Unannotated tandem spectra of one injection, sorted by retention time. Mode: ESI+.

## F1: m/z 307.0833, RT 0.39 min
HIGH:
130.050,127.037,307.086,84.044
MID:
262.986,199.067,276.075,305.122,76.037,131.990
LOW:
131.048,185.034,235.018,116.073,143.012,177.034,276.104,168.004,177.016,234.988,260.096,292.062,212.012,243.039,133.055,140.032,146.989,221.009

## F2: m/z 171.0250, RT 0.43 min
HIGH:
171.024
LOW:
142.048,162.018,122.098,86.017,114.056,144.960,123.011,130.088,148.018,166.001,169.031,84.959,113.966,122.991,110.093,155.076

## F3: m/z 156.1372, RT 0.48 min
HIGH:
156.137
LOW:
106.990,133.981,125.001,142.986,81.069,139.038,112.074,139.003,108.986,139.114

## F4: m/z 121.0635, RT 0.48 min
HIGH:
121.064
LOW:
96.993,95.048,113.024,105.045,97.992,103.040,106.047

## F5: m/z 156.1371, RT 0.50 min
HIGH:
156.138
MID:
124.998,133.979
LOW:
98.016,141.002,132.002,84.078,121.003,132.959,133.958,106.990,143.010,152.991

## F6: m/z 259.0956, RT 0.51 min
HIGH:
259.093
MID:
229.048,189.051
LOW:
252.949,205.048,213.045,236.941,234.948,227.109,236.056,130.091,175.091,219.932,110.066,240.080,235.191,98.069,193.042,201.046,228.077,170.969,185.053,188.109,243.063,249.937,116.071,254.946,85.026

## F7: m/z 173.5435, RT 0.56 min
HIGH:
171.040
MID:
162.037
LOW:
148.038,150.011,142.999,102.979,170.998

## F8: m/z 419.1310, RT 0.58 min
HIGH:
409.102,286.081,145.049
MID:
85.027,203.024,263.040,221.031,323.066,127.036,185.013,152.105
LOW:
143.001,410.105,305.055,97.027,341.075,287.083,146.052,234.055,281.053,158.997,179.024,411.099,124.990,365.071,177.002,163.054,245.032

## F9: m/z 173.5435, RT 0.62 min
HIGH:
171.041
MID:
162.036,128.020
LOW:
150.012,98.971,110.974,134.005,137.026,162.162,133.988,138.951,80.939,151.014,171.004,160.991,106.992,133.018,161.015,104.008,138.994

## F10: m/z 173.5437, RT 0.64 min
HIGH:
171.040
MID:
150.009
LOW:
119.016,142.980,134.106,152.043,161.050,151.967,130.026,149.024,148.036,110.008,156.000,137.026,161.014,147.043,111.973,149.050,159.031,141.950

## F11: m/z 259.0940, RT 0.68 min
HIGH:
259.098
LOW:
205.049,229.046,234.948,227.067,217.042,231.106,145.987,252.954,236.945,172.997,198.065,213.034,161.044,172.957,178.219,203.065,145.064,158.008,194.908,196.989,201.046,248.939,235.948,189.050,210.903,215.032,230.930

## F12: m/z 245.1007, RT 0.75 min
HIGH:
229.085,189.057,190.057
MID:
234.955,185.018,189.920,160.052,208.933,131.056,214.055,176.930,134.034,101.059,187.029,216.935,213.060,221.029,215.143,230.085,228.979,189.191
LOW:
189.165,205.008,230.922

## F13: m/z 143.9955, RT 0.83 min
HIGH:
84.959
MID:
121.968,89.938,125.984,86.961,133.981,125.057,99.040
LOW:
120.023,104.008

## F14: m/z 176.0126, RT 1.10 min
HIGH:
156.962,176.013,130.966,124.993,157.013,158.973,134.026
MID:
128.967

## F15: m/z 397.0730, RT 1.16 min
HIGH:
397.074
LOW:
127.037,271.044,337.059,353.089,311.067,337.105,343.029,237.032,215.023,285.027,289.061,155.196,258.254,197.025,315.059,390.049,239.021,326.028,210.020,129.174,274.965,264.967,269.036,371.019,391.101,271.014,354.062

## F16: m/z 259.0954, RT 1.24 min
HIGH:
259.094
LOW:
205.047,229.037,189.056,235.012,217.051,75.015,221.061,198.931,254.961,81.065,217.965,155.977,252.955,216.915,234.939,228.050,107.060,86.095,229.082,201.034,217.087,174.957,241.078,147.079,216.933,142.982,172.956

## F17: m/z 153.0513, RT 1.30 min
HIGH:
135.101
MID:
89.058,153.052
LOW:
117.079,116.006,104.029,134.949,111.967,117.091,134.061,142.834,151.019,132.001,128.006,135.001,131.964

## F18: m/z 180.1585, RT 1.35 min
HIGH:
123.040
MID:
128.000,156.972,129.975,170.958

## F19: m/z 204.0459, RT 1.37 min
HIGH:
162.032,98.973,177.004,189.015,175.020,127.010,137.031,81.070,147.115,159.016
MID:
179.049,186.078,179.024,164.058,191.040,107.081,116.983,177.040,201.038,105.064,118.065,144.077,146.054,194.998,96.976,158.996,188.067,162.982

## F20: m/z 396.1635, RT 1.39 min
HIGH:
234.113,396.159,177.054
MID:
235.112,371.027,215.026
LOW:
175.068,197.016,105.032,353.020,389.031,299.045,327.029,318.060,193.974,224.072,261.112,369.233,120.028,145.047,213.047,193.018,182.069,368.029,142.999,209.112,267.018,355.049

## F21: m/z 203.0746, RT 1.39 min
HIGH:
203.073
LOW:
81.030,124.023,145.046,188.071,150.968,87.039,117.033,195.015,195.067,149.134,156.977,160.959,192.038,98.973,173.046,177.001,191.034,82.036,182.996,188.158

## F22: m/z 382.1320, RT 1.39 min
HIGH:
220.095,231.051,365.105,169.120,105.017,127.039,105.033,362.251
MID:
147.040,343.052,163.020,85.026,344.251,239.052,213.041,271.042,347.098,145.046,128.043,369.053,240.034,380.127,203.109,219.023,115.030,155.053,170.130,335.082

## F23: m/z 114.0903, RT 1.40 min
HIGH:
114.090
LOW:
90.948

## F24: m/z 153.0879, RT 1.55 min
HIGH:
153.088
MID:
135.097
LOW:
116.929

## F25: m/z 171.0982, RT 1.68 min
HIGH:
171.098
MID:
148.019
LOW:
150.012,125.027,130.003,130.971,167.948,149.025,105.034,152.953,132.007

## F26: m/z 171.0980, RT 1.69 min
HIGH:
171.099
MID:
148.019
LOW:
97.064,150.000,142.984,128.944,132.000,97.005,168.020,143.976,135.935

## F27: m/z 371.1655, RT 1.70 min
HIGH:
371.169
MID:
177.049,147.046,268.081
LOW:
132.057,250.076,171.083,203.075,271.989,159.055,145.049,369.199,105.033,209.151,216.963,313.058,204.128,244.967,250.942,293.077,147.027,204.078,260.096,347.015,130.082,163.147,198.991,106.025

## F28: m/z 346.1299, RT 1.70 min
HIGH:
225.108
MID:
195.101,181.082,311.076,304.070,180.084
LOW:
142.916,219.782,147.076,176.078,206.096,344.178,299.120,190.051,299.168,283.078,149.065,163.064,123.118,165.063,183.068,235.007,275.103,315.129,226.112,301.011,313.114,323.087

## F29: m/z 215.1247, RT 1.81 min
HIGH:
215.123
MID:
194.066,193.056
LOW:
191.038,170.042,195.079,174.094,97.021,80.949,194.989,145.042,186.962,177.005,203.057,105.035,179.053,180.996

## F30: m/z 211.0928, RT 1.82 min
HIGH:
211.092
MID:
172.969,142.986
LOW:
121.067,179.045,135.050,158.970,135.114,125.987,201.222,193.960,168.952,177.013,195.116,186.960,123.042,80.947

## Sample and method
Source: Citrus sinensis
Instrument: maXis 4G
Preparation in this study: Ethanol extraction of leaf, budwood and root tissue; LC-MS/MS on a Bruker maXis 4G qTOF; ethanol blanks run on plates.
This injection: material: Budwood; genotype: rootstock Cleopatra Mandarin; extract: ethanol; setting: orchard grove; strain: Temple scion; disease rating: 3
Dataset: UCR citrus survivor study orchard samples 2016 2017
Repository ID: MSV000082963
